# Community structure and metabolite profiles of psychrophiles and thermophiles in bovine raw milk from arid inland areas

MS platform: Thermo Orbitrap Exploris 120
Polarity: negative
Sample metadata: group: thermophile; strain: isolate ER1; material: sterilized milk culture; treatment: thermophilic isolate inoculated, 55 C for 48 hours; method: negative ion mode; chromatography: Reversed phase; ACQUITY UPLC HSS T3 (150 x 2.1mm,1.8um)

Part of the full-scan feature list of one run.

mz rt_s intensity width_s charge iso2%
226.0654 293 1.0e4 2 - -
315.1369 294 3.2e4 2 - -
148.9498 294 1.1e4 8 - -
457.1874 294 1.1e4 15 - -
462.0988 294 1.0e4 7 - -
194.9177 294 2.6e4 34 - -
249.1497 294 1.7e4 2 - -
201.1133 294 1.2e4 26 - -
474.9671 295 1.2e5 2 1 -
202.0510 295 2.3e4 3 - -
177.0558 295 2.1e4 3 - -
431.2302 295 1.5e4 2 - -
164.0355 295 1.5e4 15 - -
105.0195 295 1.1e4 20 - -
715.1348 295 5.2e4 2 1 -
309.2074 295 1.8e4 17 - -
209.9343 295 1.0e4 9 - -
152.0355 295 8.4e4 2 - -
213.0956 295 3.5e4 2 - -
854.3306 295 1.2e4 2 - -
208.0545 295 1.1e4 17 - -
374.2550 295 3.4e4 2 1 -
791.3355 296 6.8e4 2 1 -
123.9022 296 8.4e4 34 - -
277.1447 296 8.0e4 2 1 -
126.0310 296 1.4e4 14 - -
129.0558 296 9.7e4 8 - -
645.3395 296 3.5e4 2 1 -
450.9955 296 1.5e4 10 - -
338.7952 296 1.2e4 5 - -
609.3878 297 4.2e4 4 1 -
212.0564 297 1.8e4 2 - -
642.0938 297 1.3e4 6 - -
180.0304 297 1.2e4 4 - -
355.1583 297 1.1e4 8 - -
593.1385 297 2.5e4 2 - -
327.1241 297 1.1e4 1 - -
139.0038 297 1.1e4 13 - -
351.1842 297 1.1e4 2 - -
357.0404 297 1.1e5 2 1 -
